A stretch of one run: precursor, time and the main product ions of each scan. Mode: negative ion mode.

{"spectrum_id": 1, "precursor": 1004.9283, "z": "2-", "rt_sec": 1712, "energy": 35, "ms2": [[804.569,0.081],[837.016,0.110],[845.533,0.082],[853.754,0.116],[876.733,0.087],[918.319,0.238],[966.474,0.105],[970.222,0.221],[971.354,0.098],[975.234,0.179],[978.393,0.206],[979.256,0.767],[987.287,1.000],[988.132,0.722],[989.004,0.092],[1232.451,0.083],[1249.674,0.117],[1250.455,0.083]]}

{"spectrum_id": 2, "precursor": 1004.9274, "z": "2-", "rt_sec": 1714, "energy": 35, "ms2": [[609.234,0.061],[725.957,0.094],[844.600,0.124],[853.445,0.170],[919.646,0.096],[926.987,0.077],[970.310,0.232],[974.887,0.312],[975.748,0.066],[978.252,0.142],[979.005,0.617],[979.715,0.079],[984.155,0.074],[987.237,1.000],[987.923,0.466],[988.607,0.207],[1232.438,0.138],[1249.658,0.099]]}

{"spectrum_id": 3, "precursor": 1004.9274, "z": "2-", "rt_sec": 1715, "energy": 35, "ms2": [[708.311,0.086],[804.468,0.059],[836.484,0.068],[853.564,0.241],[867.609,0.099],[901.084,0.078],[909.330,0.119],[917.903,0.132],[970.267,0.111],[975.106,0.145],[978.892,0.329],[979.615,0.461],[984.146,0.142],[987.248,1.000],[988.282,0.720],[1232.653,0.083],[1249.562,0.107],[1250.637,0.071]]}

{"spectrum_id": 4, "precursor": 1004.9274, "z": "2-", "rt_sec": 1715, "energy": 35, "ms2": [[853.591,0.151],[909.602,0.114],[917.880,0.052],[918.634,0.090],[970.617,0.224],[974.989,0.071],[975.833,0.114],[978.647,0.097],[979.561,0.830],[984.449,0.068],[987.410,0.797],[988.247,1.000],[989.103,0.171],[1232.803,0.057],[1249.606,0.069],[1250.574,0.062],[1977.156,0.444],[1995.928,0.151]]}

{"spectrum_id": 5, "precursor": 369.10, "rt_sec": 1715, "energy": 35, "ms2": [[323.167,1.000],[351.100,0.057]]}

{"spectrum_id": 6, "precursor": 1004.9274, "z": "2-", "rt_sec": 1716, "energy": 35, "ms2": [[708.370,0.062],[805.365,0.165],[837.371,0.098],[845.482,0.071],[854.212,0.262],[876.796,0.058],[933.222,0.054],[970.793,0.183],[976.018,0.084],[979.396,0.487],[980.266,0.542],[984.566,0.087],[987.834,1.000],[988.756,0.589],[996.671,0.104],[1233.575,0.071],[1249.631,0.070],[1611.705,0.057]]}

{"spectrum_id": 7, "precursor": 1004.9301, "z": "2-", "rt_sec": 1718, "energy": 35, "ms2": [[844.664,0.087],[853.547,0.147],[867.598,0.064],[876.589,0.065],[909.170,0.091],[918.409,0.050],[966.781,0.052],[970.017,0.092],[970.689,0.044],[975.297,0.094],[979.170,0.479],[984.424,0.057],[987.244,1.000],[988.220,0.449],[989.066,0.048],[1232.712,0.043],[1249.716,0.110],[1250.734,0.041]]}

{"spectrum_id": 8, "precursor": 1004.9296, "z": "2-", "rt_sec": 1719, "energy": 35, "ms2": [[708.146,0.059],[787.585,0.051],[804.535,0.112],[836.609,0.062],[844.726,0.057],[853.592,0.168],[867.550,0.069],[909.021,0.060],[918.025,0.043],[970.707,0.043],[975.247,0.061],[978.957,0.556],[979.721,0.169],[984.118,0.093],[987.161,1.000],[988.148,0.407],[1249.683,0.162],[1707.743,0.073]]}

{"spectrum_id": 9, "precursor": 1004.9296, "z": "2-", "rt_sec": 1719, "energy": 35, "ms2": [[726.406,0.054],[804.790,0.061],[836.670,0.048],[853.909,0.200],[909.687,0.043],[927.524,0.059],[969.940,0.051],[970.835,0.179],[975.487,0.135],[978.524,0.086],[979.733,0.534],[987.721,1.000],[988.719,0.431],[996.513,0.053],[1232.727,0.049],[1249.614,0.076],[1250.664,0.056],[1610.810,0.044]]}

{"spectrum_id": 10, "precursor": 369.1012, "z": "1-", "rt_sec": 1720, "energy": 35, "ms2": [[323.109,1.000],[350.927,0.030]]}

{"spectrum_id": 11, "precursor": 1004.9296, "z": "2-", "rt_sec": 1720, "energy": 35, "ms2": [[726.521,0.041],[805.324,0.092],[854.219,0.091],[909.956,0.186],[918.911,0.151],[948.868,0.057],[965.058,0.040],[971.363,0.129],[975.982,0.170],[979.739,0.550],[980.976,0.071],[985.901,0.066],[987.689,0.745],[988.760,1.000],[989.548,0.091],[1191.363,0.042],[1233.120,0.043],[1250.739,0.051]]}

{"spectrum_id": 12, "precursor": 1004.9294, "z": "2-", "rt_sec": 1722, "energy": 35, "ms2": [[726.421,0.084],[778.890,0.070],[804.421,0.131],[836.700,0.191],[853.547,0.401],[862.654,0.068],[918.216,0.156],[975.033,0.161],[978.768,0.363],[979.514,0.361],[987.251,1.000],[988.065,0.588],[988.742,0.175],[1126.414,0.133],[1173.715,0.065],[1249.604,0.185],[1250.630,0.100],[1625.857,0.096]]}

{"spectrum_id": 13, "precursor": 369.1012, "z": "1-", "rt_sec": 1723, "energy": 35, "ms2": [[323.121,1.000],[351.052,0.036]]}

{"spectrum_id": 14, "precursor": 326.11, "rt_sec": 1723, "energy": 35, "ms2": [[192.134,0.035],[194.131,0.037],[236.134,1.000]]}

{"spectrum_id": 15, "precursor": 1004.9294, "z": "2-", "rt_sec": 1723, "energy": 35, "ms2": [[709.472,0.048],[726.547,0.050],[805.146,0.041],[837.021,0.090],[854.214,0.051],[918.858,0.066],[975.656,0.087],[979.396,0.247],[980.282,0.104],[987.663,0.505],[988.702,0.332],[996.497,0.050],[1233.704,0.042],[1250.193,0.049],[1610.800,0.037],[1690.840,0.071],[1709.137,0.041],[1974.177,1.000]]}

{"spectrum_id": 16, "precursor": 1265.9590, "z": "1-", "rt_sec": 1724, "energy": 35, "ms2": [[1005.944,0.363],[1105.865,1.000],[1106.525,0.255],[1206.988,0.126],[1208.073,0.524],[1217.164,0.461]]}

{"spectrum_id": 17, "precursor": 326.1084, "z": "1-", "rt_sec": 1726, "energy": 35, "ms2": [[191.918,0.033],[194.140,0.031],[208.076,0.021],[236.070,1.000]]}

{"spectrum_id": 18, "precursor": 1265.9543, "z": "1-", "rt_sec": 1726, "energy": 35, "ms2": [[1105.962,1.000]]}

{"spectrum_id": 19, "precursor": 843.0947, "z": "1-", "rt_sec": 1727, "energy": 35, "ms2": [[576.692,0.377],[741.846,1.000],[819.461,0.396]]}

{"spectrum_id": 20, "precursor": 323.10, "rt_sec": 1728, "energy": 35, "ms2": [[100.876,0.081],[130.893,0.046],[139.105,0.035],[161.088,0.269],[191.138,0.052],[210.815,0.119],[230.947,0.112],[232.954,0.266],[244.988,0.036],[249.255,0.136],[256.289,0.056],[263.321,0.038],[265.027,0.034],[277.131,1.000],[278.720,0.053],[305.160,0.619],[307.971,0.044],[314.382,0.120]]}

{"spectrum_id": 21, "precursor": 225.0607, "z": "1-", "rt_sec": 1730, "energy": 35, "ms2": [[161.140,0.041],[164.930,0.045],[178.979,1.000],[181.089,0.112],[194.785,0.036],[205.031,0.022],[207.061,0.164]]}

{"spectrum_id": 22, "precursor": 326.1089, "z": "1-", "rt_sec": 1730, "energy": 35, "ms2": [[194.056,0.022],[236.164,1.000]]}

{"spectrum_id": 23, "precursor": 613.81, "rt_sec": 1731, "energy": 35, "ms2": [[433.813,0.299],[530.130,0.247],[533.100,0.729],[543.433,0.848],[568.045,0.949],[585.910,0.711],[595.282,0.694],[596.103,1.000]]}

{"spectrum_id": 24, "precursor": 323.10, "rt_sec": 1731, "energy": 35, "ms2": [[112.916,0.179],[119.055,0.160],[124.853,0.059],[138.970,0.108],[142.853,0.263],[153.160,0.075],[161.018,0.876],[197.064,0.073],[233.047,0.438],[238.930,0.071],[248.915,0.142],[251.009,0.232],[259.104,0.068],[268.869,0.093],[277.046,1.000],[278.797,0.584],[287.108,0.064],[305.112,0.346]]}

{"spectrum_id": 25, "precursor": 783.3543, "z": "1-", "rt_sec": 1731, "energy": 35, "ms2": [[267.247,0.042],[412.235,0.058],[508.523,0.038],[509.493,0.031],[523.471,0.029],[539.377,0.031],[541.565,0.057],[549.298,0.021],[558.290,0.022],[636.873,0.104],[638.423,0.141],[654.528,1.000],[655.610,0.057],[747.047,0.057],[766.278,0.110]]}

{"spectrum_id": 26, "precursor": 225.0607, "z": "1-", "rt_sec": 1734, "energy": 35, "ms2": [[100.989,0.022],[127.981,0.041],[179.036,1.000],[181.031,0.051],[207.010,0.168]]}

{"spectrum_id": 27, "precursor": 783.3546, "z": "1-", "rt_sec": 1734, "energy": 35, "ms2": [[447.179,0.031],[508.415,0.055],[509.058,0.027],[514.388,0.035],[558.314,0.075],[611.249,0.030],[618.542,0.020],[637.398,0.053],[638.449,0.073],[654.531,1.000],[700.797,0.040],[719.789,0.021],[739.556,0.033],[756.070,0.045],[765.541,0.087],[766.636,0.206]]}

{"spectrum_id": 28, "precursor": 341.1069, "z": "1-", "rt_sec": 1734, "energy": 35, "ms2": [[124.901,0.093],[163.149,0.054],[163.945,0.084],[179.001,0.112],[207.157,0.028],[249.169,0.138],[254.986,0.074],[256.969,0.086],[269.103,0.071],[295.022,0.633],[297.117,1.000],[321.752,0.037],[323.220,0.417],[326.050,0.174]]}

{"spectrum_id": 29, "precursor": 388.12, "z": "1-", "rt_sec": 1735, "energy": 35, "ms2": [[161.053,0.559],[162.041,0.415],[179.114,0.081],[203.160,0.035],[246.913,0.074],[249.759,0.033],[290.238,0.065],[296.194,0.033],[324.021,0.031],[327.691,0.028],[341.791,1.000],[342.868,0.194],[344.197,0.275],[345.838,0.077],[351.809,0.130],[353.232,0.044],[361.249,0.113],[369.446,0.191]]}

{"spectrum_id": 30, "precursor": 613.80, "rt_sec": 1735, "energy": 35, "ms2": [[224.083,0.272],[270.936,0.340],[309.797,0.564],[358.110,0.149],[447.915,0.101],[517.795,0.413],[521.746,0.511],[530.022,1.000],[553.131,0.121],[558.469,0.171],[567.136,0.364],[569.444,0.767],[570.131,0.262],[577.191,0.335],[592.734,0.633],[595.825,0.328]]}

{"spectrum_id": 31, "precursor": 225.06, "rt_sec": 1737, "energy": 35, "ms2": [[178.974,1.000],[181.171,0.050],[186.974,0.024],[204.904,0.040],[206.977,0.147]]}

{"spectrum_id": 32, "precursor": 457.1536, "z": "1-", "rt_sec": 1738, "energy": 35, "ms2": [[143.028,0.078],[161.043,0.164],[178.920,0.293],[203.214,0.049],[267.081,0.204],[293.269,0.046],[304.975,0.093],[331.942,0.054],[356.980,0.051],[362.959,0.188],[366.452,0.091],[370.037,0.113],[372.879,0.096],[410.906,1.000],[412.240,0.133],[426.978,0.178],[439.029,0.291],[439.972,0.180]]}

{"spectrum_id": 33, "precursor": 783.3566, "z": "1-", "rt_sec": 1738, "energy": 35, "ms2": [[412.392,0.032],[429.497,0.072],[501.247,0.029],[508.433,0.036],[509.472,0.050],[539.508,0.096],[558.382,0.115],[602.165,0.039],[637.584,0.091],[638.264,0.081],[654.443,1.000],[709.963,0.029],[725.621,0.038],[748.512,0.020],[753.416,0.031],[765.403,0.027],[766.499,0.104]]}

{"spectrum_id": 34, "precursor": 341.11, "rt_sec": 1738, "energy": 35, "ms2": [[160.966,0.092],[173.916,0.143],[177.167,0.348],[179.102,0.637],[197.064,0.112],[238.943,0.105],[249.232,0.064],[253.031,0.072],[257.300,0.198],[266.235,0.100],[283.136,0.153],[294.963,1.000],[297.109,0.769],[305.172,0.081],[313.181,0.138],[320.780,0.069],[322.999,0.302],[323.755,0.100]]}

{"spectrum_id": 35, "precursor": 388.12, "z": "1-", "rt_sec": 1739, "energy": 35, "ms2": [[114.013,0.078],[159.203,0.076],[160.949,0.395],[161.974,0.554],[179.132,0.093],[230.202,0.048],[243.074,0.047],[256.053,0.064],[281.030,0.078],[291.883,0.057],[315.896,0.055],[326.294,0.054],[341.164,0.104],[341.995,1.000],[344.057,0.195],[350.167,0.137],[370.248,0.218],[370.941,0.095]]}

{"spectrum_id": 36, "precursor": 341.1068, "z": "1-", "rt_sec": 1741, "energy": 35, "ms2": [[179.015,0.303],[204.771,0.364],[220.275,0.368],[224.272,0.333],[233.292,0.223],[241.001,0.139],[243.153,0.401],[249.104,0.321],[257.083,0.155],[267.160,0.153],[269.139,0.270],[279.136,0.439],[281.249,0.153],[284.137,0.137],[295.035,0.411],[296.979,1.000],[312.943,0.807],[322.915,0.429]]}

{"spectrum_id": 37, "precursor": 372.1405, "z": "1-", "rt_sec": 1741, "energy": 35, "ms2": [[312.219,1.000]]}

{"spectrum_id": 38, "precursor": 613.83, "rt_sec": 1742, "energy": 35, "ms2": [[270.940,0.163],[289.215,0.197],[323.346,0.210],[497.228,0.453],[534.346,0.101],[548.424,0.449],[556.304,1.000],[565.290,0.313],[567.591,0.164],[568.217,0.656],[592.079,0.257],[596.304,0.756],[605.047,0.268]]}

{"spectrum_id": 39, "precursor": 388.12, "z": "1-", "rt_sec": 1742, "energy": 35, "ms2": [[145.086,0.081],[161.065,0.214],[162.094,0.163],[179.143,0.102],[241.041,0.078],[304.117,0.119],[312.985,0.381],[316.373,0.136],[318.067,0.139],[331.093,0.079],[341.045,0.215],[342.003,1.000],[344.042,0.410],[349.979,0.209],[351.978,0.322],[370.962,0.119],[373.228,0.070],[378.829,0.668]]}

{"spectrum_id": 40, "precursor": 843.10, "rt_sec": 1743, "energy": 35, "ms2": [[599.305,0.476],[745.588,0.339],[776.780,1.000],[796.680,0.858],[816.360,0.923],[823.119,0.279],[824.104,0.607]]}

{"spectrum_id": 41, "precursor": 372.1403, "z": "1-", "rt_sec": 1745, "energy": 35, "ms2": [[312.209,1.000]]}

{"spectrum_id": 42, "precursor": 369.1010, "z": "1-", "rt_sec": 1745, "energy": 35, "ms2": [[323.199,1.000]]}

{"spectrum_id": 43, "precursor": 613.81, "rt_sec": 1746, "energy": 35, "ms2": [[371.203,0.736],[458.820,1.000],[467.061,0.414],[525.723,0.321],[538.457,0.675],[549.088,0.215],[554.220,0.324],[556.467,0.310],[565.326,0.560],[568.033,0.250],[596.122,0.280],[604.344,0.596],[605.064,0.944]]}

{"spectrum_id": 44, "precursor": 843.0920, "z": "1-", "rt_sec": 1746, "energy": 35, "ms2": [[365.154,0.297],[527.360,0.159],[775.510,0.163],[779.053,0.185],[796.976,1.000],[823.915,0.298],[825.653,0.222]]}

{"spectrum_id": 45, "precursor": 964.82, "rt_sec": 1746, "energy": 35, "ms2": [[671.471,0.910],[747.134,0.402],[848.889,1.000],[946.932,0.508]]}

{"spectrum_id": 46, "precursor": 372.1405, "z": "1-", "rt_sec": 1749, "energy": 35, "ms2": [[312.250,1.000]]}

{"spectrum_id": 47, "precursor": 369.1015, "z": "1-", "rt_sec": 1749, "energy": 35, "ms2": [[323.108,1.000],[350.895,0.042]]}

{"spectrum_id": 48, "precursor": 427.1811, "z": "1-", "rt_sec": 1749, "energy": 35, "ms2": [[137.954,0.028],[181.195,0.026],[211.200,0.093],[252.863,0.038],[282.227,0.038],[305.362,0.077],[317.156,0.022],[329.371,0.032],[367.125,0.052],[381.175,0.035],[391.060,0.088],[397.374,1.000],[409.373,0.417],[410.006,0.029]]}

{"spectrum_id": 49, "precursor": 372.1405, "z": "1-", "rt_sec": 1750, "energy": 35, "ms2": [[312.257,0.204],[313.248,1.000],[326.917,0.068],[329.097,0.055],[355.074,0.038],[355.831,0.037]]}

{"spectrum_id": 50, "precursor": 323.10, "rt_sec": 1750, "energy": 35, "ms2": [[125.125,0.093],[179.133,0.045],[203.169,0.056],[211.118,0.039],[215.128,0.027],[221.113,0.106],[233.141,0.208],[249.003,0.046],[261.221,0.024],[263.230,0.039],[267.100,0.056],[275.113,0.132],[277.111,1.000],[278.947,0.052],[288.037,0.091],[304.949,0.561],[305.814,0.068],[307.266,0.089]]}

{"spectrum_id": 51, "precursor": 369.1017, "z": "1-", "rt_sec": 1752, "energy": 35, "ms2": [[323.185,1.000],[325.024,0.027],[350.862,0.021]]}

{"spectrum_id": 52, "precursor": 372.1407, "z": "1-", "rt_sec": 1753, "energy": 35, "ms2": [[281.275,0.026],[312.200,0.290],[313.242,1.000],[327.088,0.061],[355.063,0.064]]}

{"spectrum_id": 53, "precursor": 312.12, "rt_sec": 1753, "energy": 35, "ms2": [[151.094,0.054],[180.002,0.177],[208.209,0.084],[214.112,0.070],[216.970,0.051],[221.091,0.159],[222.073,0.175],[222.859,0.125],[224.041,1.000],[242.117,0.300],[245.816,0.109],[251.265,0.071],[252.056,0.149],[253.855,0.070],[268.202,0.066],[276.108,0.213],[280.205,0.080],[293.822,0.367]]}

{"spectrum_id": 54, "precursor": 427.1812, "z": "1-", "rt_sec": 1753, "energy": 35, "ms2": [[251.975,0.025],[282.104,0.066],[323.186,0.031],[379.427,0.115],[382.152,0.039],[383.952,0.024],[391.048,0.103],[397.213,1.000],[409.227,0.323]]}

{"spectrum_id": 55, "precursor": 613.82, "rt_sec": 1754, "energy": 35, "ms2": [[372.955,0.210],[482.138,0.103],[516.043,0.089],[522.155,0.225],[548.306,1.000],[549.597,0.082],[550.437,0.173],[553.120,0.119],[567.307,0.219],[569.196,0.735],[584.627,0.182],[595.537,0.168],[596.719,0.908],[599.309,0.061]]}

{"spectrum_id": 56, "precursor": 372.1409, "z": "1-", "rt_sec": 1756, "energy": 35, "ms2": [[312.145,0.202],[313.192,1.000],[327.015,0.033],[328.995,0.037],[354.913,0.028]]}

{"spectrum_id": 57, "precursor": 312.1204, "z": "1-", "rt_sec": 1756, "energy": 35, "ms2": [[219.982,0.059],[222.203,0.204],[223.997,1.000],[225.147,0.118],[232.197,0.086],[240.902,0.073],[242.304,0.271],[255.093,0.031],[256.072,0.063],[265.908,0.409],[267.208,0.211],[269.146,0.109],[294.089,0.204],[295.016,0.134]]}

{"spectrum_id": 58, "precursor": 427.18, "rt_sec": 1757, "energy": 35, "ms2": [[128.050,0.025],[146.001,0.032],[211.125,0.197],[255.320,0.043],[279.226,0.021],[282.235,0.215],[323.113,0.072],[343.177,0.023],[352.981,0.033],[379.160,0.094],[381.982,0.025],[382.858,0.024],[383.802,0.049],[391.156,0.026],[397.191,1.000],[409.196,0.555],[418.857,0.022]]}

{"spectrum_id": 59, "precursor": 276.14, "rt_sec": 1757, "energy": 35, "ms2": [[123.089,0.179],[188.010,0.057],[196.183,0.291],[214.169,0.249],[216.037,0.216],[217.061,0.136],[229.998,0.159],[231.736,0.319],[238.140,0.107],[239.910,0.099],[248.089,0.283],[257.949,1.000],[261.116,0.096]]}

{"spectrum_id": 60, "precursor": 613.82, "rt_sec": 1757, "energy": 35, "ms2": [[239.168,0.191],[286.036,0.166],[433.435,0.280],[471.233,0.312],[482.171,1.000],[522.188,0.221],[538.302,0.394],[583.036,0.418],[595.528,0.827],[604.343,0.176]]}

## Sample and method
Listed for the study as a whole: food metagenome, blank sample
Instrument: LTQ-FT (Thermo Fisher Scientific)
Sample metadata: organism: food metagenome; food: Liquid milk
Study: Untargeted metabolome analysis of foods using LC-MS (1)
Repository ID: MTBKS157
